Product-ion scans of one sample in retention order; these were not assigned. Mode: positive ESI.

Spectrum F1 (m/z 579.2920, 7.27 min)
TALL: m/z 341.1823
MEDIUM: m/z 130.0845 153.0730 203.0780 284.1631 293.1425 367.2002 462.2333 471.2379 480.3991 488.2032 539.2636 550.2756 570.2995

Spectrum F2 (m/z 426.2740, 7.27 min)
TALL: m/z 409.2521
MEDIUM: m/z 101.0595 409.2319
SHORT: m/z 95.0911 101.0527 133.1007 178.0549 267.1746 365.2225 385.1521 408.2372 409.2928 426.2746

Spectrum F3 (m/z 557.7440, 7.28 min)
TALL: m/z 134.0608
MEDIUM: m/z 119.0909 134.0551 134.0726 152.0699 152.0783 207.0344 308.1808 349.1899 385.1934 459.2893 467.1560 471.2437 517.2833

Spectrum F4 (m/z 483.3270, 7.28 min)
TALL: m/z 483.3229
MEDIUM: m/z 59.0529 117.0870 117.0951 175.1303 224.1768 230.2605 311.2022 340.1606 409.2694 439.2379 443.1660 465.2643 466.3091

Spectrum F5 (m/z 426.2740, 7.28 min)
TALL: m/z 101.0622 409.2461
MEDIUM: m/z 381.2639 409.2119 409.2620
SHORT: m/z 93.0745 209.1426 283.1750 291.1512 308.1231 336.0994 341.2078 348.2632 357.2811

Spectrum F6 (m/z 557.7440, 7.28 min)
TALL: m/z 134.0608
MEDIUM: m/z 267.2044 386.2464 412.3155 433.8239 489.4279 505.2370 540.7837 541.3167
SHORT: m/z 152.0715 365.1772 475.7591 523.3246 541.2467

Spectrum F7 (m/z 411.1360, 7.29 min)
TALL: m/z 351.1440
MEDIUM: m/z 101.1210 117.1148 129.0927 134.0599 191.1426 257.0622 289.1240 291.1204 329.1388 352.1516 371.2180 393.2174 395.7276

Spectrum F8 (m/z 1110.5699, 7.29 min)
TALL: m/z 654.4019
MEDIUM: m/z 636.3926 655.4068 948.5081 949.5048
SHORT: m/z 388.2097 786.4426

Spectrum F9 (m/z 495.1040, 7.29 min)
TALL: m/z 347.1190
MEDIUM: m/z 123.1164 234.1641 264.7848 265.1258 285.1914 315.1367 385.1342 386.2089 434.2516 438.0644 454.1831 454.2124 457.6995

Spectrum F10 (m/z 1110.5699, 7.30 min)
TALL: m/z 654.3957 655.4109
MEDIUM: m/z 388.2207 636.3850 636.4105 637.3954 654.4184 786.4465 948.5001 949.4874 949.5220
SHORT: m/z 697.4161 751.4465 787.4624

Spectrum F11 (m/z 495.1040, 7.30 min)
TALL: m/z 347.1203 454.2258
MEDIUM: m/z 121.0365 147.1204 203.1401 223.1618 231.1863 237.1069 250.1620 341.0836 413.2839 419.1366 454.1079 457.2082

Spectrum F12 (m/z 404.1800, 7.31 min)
TALL: m/z 134.0609
MEDIUM: m/z 116.0513 152.0688 251.1803
SHORT: m/z 106.0652 121.1093 135.0637 163.1191 207.1362 241.1573 251.1871 259.1366 318.1612 323.1877

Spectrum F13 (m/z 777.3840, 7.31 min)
TALL: m/z 335.1240 499.2688 572.3179 698.1198
MEDIUM: m/z 204.0940 317.1800 383.1839 420.2162 432.2147 493.1841 543.8562 615.0851 626.2455 732.3011

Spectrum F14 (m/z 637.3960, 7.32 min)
TALL: m/z 134.0618 152.0711 602.3763
MEDIUM: m/z 107.0876 152.0832 207.1871 217.1497 343.1629 364.0464 369.1797 393.2920 546.1928 596.2716 629.2645

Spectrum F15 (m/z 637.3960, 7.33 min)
TALL: m/z 134.0586 152.0741
MEDIUM: m/z 151.0350 175.0620 246.1524 249.1618 273.1499 397.2014 398.2063 475.3368 505.3270 596.1028 610.3514 617.3300

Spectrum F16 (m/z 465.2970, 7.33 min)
TALL: m/z 147.1157 269.2036 305.2146 369.1056 393.2938 448.2096
MEDIUM: m/z 100.0435 151.1153 157.1063 205.1716 270.1992 411.2863 429.2903 465.2994

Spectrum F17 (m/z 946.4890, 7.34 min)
TALL: m/z 946.4813
MEDIUM: m/z 152.0724
SHORT: m/z 91.0573 134.0585 134.0653 153.0726 455.3175 483.3103 501.3276 502.3290 634.3719 652.3892 785.4385 795.4485

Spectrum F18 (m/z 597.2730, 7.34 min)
TALL: m/z 409.1829
MEDIUM: m/z 193.1350 193.1687 223.1363 255.0948 262.1778 329.1394 367.1992 423.2128 423.2257 424.2069 436.3095 495.2955 575.2748

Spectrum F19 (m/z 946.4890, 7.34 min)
TALL: m/z 946.4816
MEDIUM: m/z 152.0700
SHORT: m/z 134.0627 152.0839 153.0806 428.1607 483.3158 501.3206 577.2859 634.3765 643.2580 652.3799 876.2141 913.7493

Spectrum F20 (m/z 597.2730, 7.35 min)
TALL: m/z 211.0952 354.9961 409.1832 423.1942 423.2095
MEDIUM: m/z 162.0810 302.2388 410.1927 424.2126 425.2632 440.3304 555.7896 561.3338 563.8156

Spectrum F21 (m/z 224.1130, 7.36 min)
TALL: m/z 209.1178
MEDIUM: m/z 96.9399 97.9439 97.9704 181.0889 194.0967 208.1104 208.1230 210.1249 210.1376
SHORT: m/z 96.9494 137.9662 139.0860 147.0935

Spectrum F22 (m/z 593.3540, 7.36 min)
TALL: m/z 253.1995 576.3726
MEDIUM: m/z 114.9995 123.1203 209.9534 227.1470 228.1319 271.2135 341.1344 415.2315 485.7276 509.1774 535.1476 575.3514

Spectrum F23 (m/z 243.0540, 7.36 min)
TALL: m/z 211.0598 226.0806
MEDIUM: m/z 225.0749 227.0788
SHORT: m/z 172.1152 212.0656 225.0674 225.1504

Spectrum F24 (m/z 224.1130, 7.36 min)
TALL: m/z 97.9702 208.1078 209.1167 209.1278
MEDIUM: m/z 91.0545 100.9348 101.9540 130.0709 165.0748 181.0943 181.1037 194.0966 194.1054 210.1308

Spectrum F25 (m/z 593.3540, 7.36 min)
TALL: m/z 227.1297 253.1941 352.1935 357.1308 429.2640 481.2475 535.2880 553.2860 575.3743 593.3488
MEDIUM: m/z 271.2071 411.1953 491.2348 575.3552

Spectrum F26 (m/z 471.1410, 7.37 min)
TALL: m/z 189.0576 207.0649 297.0419
MEDIUM: m/z 149.0230 190.0628 247.0972 339.0839 355.0723 355.0891
SHORT: m/z 119.0890 177.1680 265.1086 272.1332 356.0931

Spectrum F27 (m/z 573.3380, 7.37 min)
TALL: m/z 175.1514 185.1410 205.1606 433.3163 451.3256 573.3353
MEDIUM: m/z 95.0849 157.1030 187.1509 203.1497 203.1768 231.1828 415.2934 427.3448

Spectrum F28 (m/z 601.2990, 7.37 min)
TALL: m/z 131.0891 187.1475 296.0250 331.2598 433.3318 451.3171 565.3399 583.3664
MEDIUM: m/z 173.1297 394.2825 515.2943 561.6848 561.7582 598.8289

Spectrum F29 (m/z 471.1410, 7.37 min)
TALL: m/z 149.0261 189.0608 207.0645 297.0396 355.0801
MEDIUM: m/z 95.0862 149.0194 189.0529 208.0775 248.0971 265.1147 355.0916 356.0884 430.1683

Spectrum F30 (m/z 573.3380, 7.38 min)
TALL: m/z 163.1478 205.1608 213.1291
MEDIUM: m/z 111.0835 134.0626 149.1326 157.1030 175.1474 203.1411 203.1807 211.1496 221.1885 451.3182 573.3463

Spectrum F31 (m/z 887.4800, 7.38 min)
TALL: m/z 887.4784
SHORT: m/z 211.1377 308.1506 436.2083 465.2661 540.2534 563.1710 622.2990 737.2191 816.9782 839.4103 852.4921 867.1094 871.4217

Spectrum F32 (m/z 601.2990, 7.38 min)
TALL: m/z 147.1143 185.1396 205.1627 415.2953 451.3269 452.3390 453.2460 583.3931
MEDIUM: m/z 136.0852 201.1716 231.1390 267.1622 319.1202 583.3165

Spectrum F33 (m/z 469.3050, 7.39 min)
TALL: m/z 101.0611 107.0856 147.1231 433.3163
MEDIUM: m/z 133.1034 145.0990 185.1340 191.1548 205.1670 227.1418 249.1659 355.0730 355.0896 451.3224

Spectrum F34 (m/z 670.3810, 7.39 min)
TALL: m/z 134.0604 152.0701 388.2089
MEDIUM: m/z 134.0673 219.1373 237.1499 388.2262 389.2149 634.3969 652.3937 670.3774
SHORT: m/z 135.0667 153.0720 247.1720

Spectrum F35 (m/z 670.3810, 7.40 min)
TALL: m/z 134.0614 152.0710 388.2126
MEDIUM: m/z 219.1348 219.1471 237.1501 247.1666
SHORT: m/z 207.1423 209.1175 245.1557 275.2028 389.2245 416.2417 629.3219

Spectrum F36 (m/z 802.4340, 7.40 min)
TALL: m/z 670.3981
MEDIUM: m/z 134.0703 152.0713 388.2118 389.2189 671.3978 761.3884 762.3851
SHORT: m/z 134.0594 237.1487 641.2211 671.4266 762.4133 784.4253

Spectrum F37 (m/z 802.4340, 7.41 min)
TALL: m/z 670.3958
MEDIUM: m/z 152.0713 388.2136 389.2234 671.4062 761.3923 762.4018 802.4308
SHORT: m/z 134.0615 237.1486 427.1809 433.0167 652.3897 762.3817

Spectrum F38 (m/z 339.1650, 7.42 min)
TALL: m/z 108.0839 121.1016 149.0222 153.0883 183.0199 202.1357
MEDIUM: m/z 72.0800 149.0658 157.1087 158.1065 216.9325 231.1078 249.1774 322.3423

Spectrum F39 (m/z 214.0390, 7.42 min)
TALL: m/z 90.9072 171.0334 199.0439 199.0519
MEDIUM: m/z 128.0561 128.0638 129.0726 131.9353 171.1290 172.0339 181.1007 198.0425 199.0347 200.0499

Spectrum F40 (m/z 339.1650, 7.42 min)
TALL: m/z 145.1003 175.1524 183.1120 253.1193 299.1262
MEDIUM: m/z 77.0390 93.9436 112.0800 159.1213 208.0785 213.0386 219.1492 298.1845 322.3556

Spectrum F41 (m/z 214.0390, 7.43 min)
TALL: m/z 199.0428
MEDIUM: m/z 128.0626 129.0715 131.9289 154.0706 156.1025 171.0247 171.0428 173.1082 199.0614 200.0448 200.0584
SHORT: m/z 143.0806 169.0847

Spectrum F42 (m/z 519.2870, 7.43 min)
TALL: m/z 150.0307 203.0923 232.1382 262.1436 276.0928 279.1934 305.2146 377.1214 397.1326 421.1889 432.0901 440.2777 463.2397 502.3297

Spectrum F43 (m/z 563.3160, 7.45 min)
TALL: m/z 563.3101
MEDIUM: m/z 251.1948 264.1140 385.2274 441.7997 483.3124 523.3032
SHORT: m/z 107.0868 157.1249 186.0015 231.1315 383.2285 529.3799 536.2590

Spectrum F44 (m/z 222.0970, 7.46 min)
TALL: m/z 207.1052
MEDIUM: m/z 206.0984 208.1074
SHORT: m/z 165.0721

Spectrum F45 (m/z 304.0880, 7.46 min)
TALL: m/z 105.0328 105.0411
MEDIUM: m/z 91.0556 105.0721 129.0726 141.0704 142.0759 143.0881 155.0835 168.0949 169.0997 183.1120 183.1205 187.1190

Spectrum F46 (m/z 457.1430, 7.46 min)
TALL: m/z 351.1413
MEDIUM: m/z 105.0395 307.1515 307.1670 322.2427 323.1494 351.1582 352.1403 439.3133
SHORT: m/z 142.1616 187.1230 205.1632 285.9043 351.1754

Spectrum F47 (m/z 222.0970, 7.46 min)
TALL: m/z 207.1048
SHORT: m/z 165.0717 206.0960 208.1060

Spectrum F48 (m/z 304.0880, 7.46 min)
TALL: m/z 105.0332
MEDIUM: m/z 91.0551 105.0410 141.0722 143.0881 155.0807 155.0898 168.0886 183.1182
SHORT: m/z 105.0702 128.0628 129.0798 142.0817 167.0908

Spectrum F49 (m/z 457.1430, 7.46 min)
TALL: m/z 351.1411
MEDIUM: m/z 307.1498 308.1620 352.1457 383.1756
SHORT: m/z 207.0615 229.1698 237.1174 309.1995 323.1517 352.1348

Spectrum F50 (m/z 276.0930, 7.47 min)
TALL: m/z 105.0347
MEDIUM: m/z 77.0389 91.0536 128.0619 129.0705 142.0771 143.0835 143.0912 155.0898 167.0831
SHORT: m/z 91.0609 117.0686 141.0725 168.0940

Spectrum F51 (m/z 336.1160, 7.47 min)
TALL: m/z 105.0341
MEDIUM: m/z 91.0553 105.0688 129.0710 143.0838 143.0915 144.0793 155.0846 183.1196 187.1137 211.1198 215.1070
SHORT: m/z 141.0741 184.1294

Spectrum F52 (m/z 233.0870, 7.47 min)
TALL: m/z 105.0339
MEDIUM: m/z 77.0393
SHORT: m/z 106.0392

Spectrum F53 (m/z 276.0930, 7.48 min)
TALL: m/z 105.0343
MEDIUM: m/z 91.0529 91.0588 105.0773 106.0388 115.0519 128.0596 128.0668 129.0711 141.0698 155.0828 167.0878 168.0935 183.1194

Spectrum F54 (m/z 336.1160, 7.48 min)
TALL: m/z 105.0351 183.1186
MEDIUM: m/z 91.0532 129.0690 138.0924 143.0898 155.0881 157.0935 171.0802 184.1265 187.1127 233.1188
SHORT: m/z 113.0619 188.1168

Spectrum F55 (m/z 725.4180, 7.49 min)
TALL: m/z 585.3796
MEDIUM: m/z 435.3348 586.3879 603.3976 604.3989
SHORT: m/z 189.1590 191.1752 207.1734 231.1434 355.2764 453.3336 525.3680 557.3817 707.4199

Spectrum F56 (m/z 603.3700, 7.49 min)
TALL: m/z 189.1640 585.3777 603.3746
MEDIUM: m/z 189.1740 191.1834 207.1849 231.1524 290.1615 363.1819 417.3196 435.3186 435.3372 453.3453 567.3741

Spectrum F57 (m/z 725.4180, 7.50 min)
TALL: m/z 585.3798 603.3912
MEDIUM: m/z 189.1660 339.2137 435.3332 550.2988 557.3946 567.3580 585.4030 586.3810 604.3941
SHORT: m/z 215.1902 223.0638 435.3155

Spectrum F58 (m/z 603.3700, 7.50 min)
TALL: m/z 189.1705 191.1799 435.3241 567.3801 585.3849
MEDIUM: m/z 134.0587 135.1247 159.1287 189.1582 327.1700 417.3107 417.3249 567.3911 573.3630

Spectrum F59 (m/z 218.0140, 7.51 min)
TALL: m/z 115.0546
MEDIUM: m/z 116.0587 116.0658 144.0565
SHORT: m/z 89.0392 101.0386 114.0503 117.0652 144.0689 145.0614 155.0514 172.0552

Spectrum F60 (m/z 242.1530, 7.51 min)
TALL: m/z 171.1048 224.1450
MEDIUM: m/z 129.0741 171.1129 184.1131 195.1146 211.0564 213.1455 213.1578 214.1584 224.1545 225.1520 226.0783 242.1527

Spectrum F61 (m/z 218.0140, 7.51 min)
TALL: m/z 115.0542
MEDIUM: m/z 116.0614 144.0580
SHORT: m/z 89.0368 89.0417 101.0384 116.0712 131.0504 143.0504 155.0500 171.0457 172.0533

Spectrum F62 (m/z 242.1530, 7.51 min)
TALL: m/z 171.1068 224.1459
MEDIUM: m/z 169.1046 184.1093 184.1259 201.0830 208.1077 211.0561 211.0707 213.1479 213.1567 214.1603 225.1560 226.0826

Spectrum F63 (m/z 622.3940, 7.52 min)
TALL: m/z 134.0604 152.0710

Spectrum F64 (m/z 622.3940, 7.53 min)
TALL: m/z 134.0605 152.0716
SHORT: m/z 153.0767

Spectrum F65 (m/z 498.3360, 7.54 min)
TALL: m/z 115.0762 117.0939
MEDIUM: m/z 153.0899 174.1337 175.1303 198.1381 217.1781 233.1132 281.0489 287.1547 339.1951 346.1647 481.1010 498.3409

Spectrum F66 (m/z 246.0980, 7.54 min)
TALL: m/z 231.1064
MEDIUM: m/z 230.0973
SHORT: m/z 124.0835 203.0802 215.0867 217.1008 230.1092 232.0968 232.1098 232.1197

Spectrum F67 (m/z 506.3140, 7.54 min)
TALL: m/z 221.1204 243.1009 263.1248 375.2323 425.2302 429.2397 463.2836 465.2631 471.3328
MEDIUM: m/z 109.1043 413.2768 438.9873 465.0979 488.2730

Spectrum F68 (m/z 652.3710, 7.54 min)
TALL: m/z 134.0623 152.0703
MEDIUM: m/z 116.0505 152.0780 153.0746 297.1326
SHORT: m/z 135.0628 249.1861 364.1240 399.2890 430.1042 567.2378 571.2425 593.2239

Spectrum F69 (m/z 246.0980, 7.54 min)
TALL: m/z 231.1052
MEDIUM: m/z 124.0890 230.0977 230.1115
SHORT: m/z 66.0405 91.0608 132.0654 146.0994 148.0911 174.1256 215.0861 217.0996 219.0836 232.1034

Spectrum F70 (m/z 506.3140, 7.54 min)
TALL: m/z 465.2743 466.2940 489.2325
MEDIUM: m/z 114.0689 224.1225 291.1310 340.1838 348.2256 362.2304 385.1382 389.1755 427.2825 447.2645 471.2379

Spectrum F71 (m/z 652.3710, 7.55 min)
TALL: m/z 134.0605 152.0702
MEDIUM: m/z 134.0684 652.3629
SHORT: m/z 151.0662 164.9194 171.0108 229.1708 266.9272 275.9448 301.0720 400.2555 438.2214 636.2241

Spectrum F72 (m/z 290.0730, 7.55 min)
TALL: m/z 155.0865
MEDIUM: m/z 115.0562 118.0817 141.0548 141.0683 143.0815 157.1001 169.1071 170.1005 183.0781 262.0929
SHORT: m/z 91.0523 128.0664 272.2182

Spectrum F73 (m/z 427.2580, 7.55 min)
TALL: m/z 267.1653 267.1759 279.2099 387.1770
MEDIUM: m/z 175.1118 249.1581 249.1718 267.1867 268.1844 371.2681 387.1985 391.2622 409.2722 409.2899

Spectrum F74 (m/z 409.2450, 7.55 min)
TALL: m/z 157.1021 249.1581 249.1708
MEDIUM: m/z 109.0662 131.0961 142.0819 146.0602 173.0974 194.1097 247.1545 295.2092 304.1082 333.2256 409.2425

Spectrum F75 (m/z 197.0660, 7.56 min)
TALL: m/z 154.0789 155.0869
MEDIUM: m/z 115.0543 128.0611 129.0667 141.0707 141.0772 153.0693 156.0910 170.1007 178.0791 179.0853 182.0667
SHORT: m/z 182.0757

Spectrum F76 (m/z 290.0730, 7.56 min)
TALL: m/z 155.0865
MEDIUM: m/z 128.0599 129.0717 141.0694 154.0746 156.0887 171.0831 217.1052
SHORT: m/z 127.0545 154.0871 169.0932 169.1028 184.0934 221.1045

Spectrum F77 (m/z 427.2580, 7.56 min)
TALL: m/z 249.1678 267.1745 387.1750
MEDIUM: m/z 100.0890 145.1047 157.1051 195.1235 249.1571 250.1758 265.1672 268.1718 387.2074 399.2879 409.2766

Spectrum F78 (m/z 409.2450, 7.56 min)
TALL: m/z 157.1035
MEDIUM: m/z 137.0648 137.1000 180.1035 225.1283 249.1704 267.1784 269.2230 279.1642 279.2092 368.1726 369.1572 391.2730 392.2732

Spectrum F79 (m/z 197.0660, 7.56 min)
TALL: m/z 155.0871
MEDIUM: m/z 115.0527 127.0519 128.0621 129.0667 141.0682 152.0644 153.0712 154.0736 156.0855 178.0780 179.0906 182.0780
SHORT: m/z 181.0722

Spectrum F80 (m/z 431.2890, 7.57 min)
TALL: m/z 253.1990 271.2059
MEDIUM: m/z 121.1032 147.1207 171.1184 175.1119 187.1557 271.2178 272.2291 413.3039 431.2874
SHORT: m/z 109.1005 390.2236 414.3002

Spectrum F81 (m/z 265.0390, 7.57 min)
TALL: m/z 248.0670
MEDIUM: m/z 247.0595
SHORT: m/z 249.0633 249.0743

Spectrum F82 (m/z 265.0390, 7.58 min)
TALL: m/z 248.0670
MEDIUM: m/z 249.0728
SHORT: m/z 247.0563

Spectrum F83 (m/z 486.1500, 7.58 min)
TALL: m/z 325.1258
MEDIUM: m/z 121.0293 323.1526 326.1283 366.1490
SHORT: m/z 265.1604 295.2045 326.1456 335.1505 348.1493 366.1698 367.1483 469.2700 469.3299

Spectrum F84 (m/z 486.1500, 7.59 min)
TALL: m/z 325.1262
MEDIUM: m/z 121.0296 323.1506 366.1540
SHORT: m/z 122.0324 251.0874 265.1620 326.1297 367.1591 407.2658 411.2418 469.2800

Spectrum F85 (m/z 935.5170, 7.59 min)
TALL: m/z 935.5097
MEDIUM: m/z 134.0578
SHORT: m/z 135.0580 152.0703 153.0739 296.1194 318.0647 335.1942 470.3401 471.3373 486.1963 602.3975 774.4608 918.4754

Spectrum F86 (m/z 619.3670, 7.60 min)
TALL: m/z 134.0611 152.0708 175.1493 601.3736 601.3971
MEDIUM: m/z 119.0852 147.1203 211.1422 375.2736 394.2956 394.3136 452.3352 487.3518 573.2582

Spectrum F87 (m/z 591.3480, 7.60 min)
TALL: m/z 469.3315 591.3475
MEDIUM: m/z 185.1352 187.1616 189.1688 203.1802 205.1524 205.1615 249.1874 351.1595 433.3114 451.3210 452.3231 470.3288

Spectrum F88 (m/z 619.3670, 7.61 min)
TALL: m/z 152.0770 601.3735
MEDIUM: m/z 134.0643 175.1444 175.1535 203.1438 231.1354 451.3162 451.3330 470.3437 513.7095 583.3612 590.3879 602.3832

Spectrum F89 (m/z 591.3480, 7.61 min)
TALL: m/z 249.1839 469.3248 469.3505 470.3331
MEDIUM: m/z 189.1633 203.1422 205.1539 205.1764 365.2169 423.3379 451.3164 451.3403 571.2788 587.3283

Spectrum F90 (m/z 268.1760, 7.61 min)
TALL: m/z 123.1200 185.1201 211.1347 238.1598 239.1722
MEDIUM: m/z 81.0684 82.0741 191.1131 212.1507 224.1550 225.0932 225.1532 227.0683 253.1192

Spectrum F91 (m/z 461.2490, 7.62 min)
TALL: m/z 444.2048 461.2510
MEDIUM: m/z 156.0642 156.0741 240.0934 243.1473 254.1063 281.1602 356.1533 384.1472 386.1581 407.2562 430.1935 444.2305

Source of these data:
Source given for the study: cover crops
Study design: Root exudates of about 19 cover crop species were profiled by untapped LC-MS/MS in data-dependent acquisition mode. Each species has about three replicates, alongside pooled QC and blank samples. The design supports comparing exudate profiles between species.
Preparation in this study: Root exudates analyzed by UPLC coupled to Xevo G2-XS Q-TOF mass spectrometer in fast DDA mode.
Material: root exudate
Study: CoverCrop RootExudates LCMS/MS DDA
Keywords: cover crops
Accession: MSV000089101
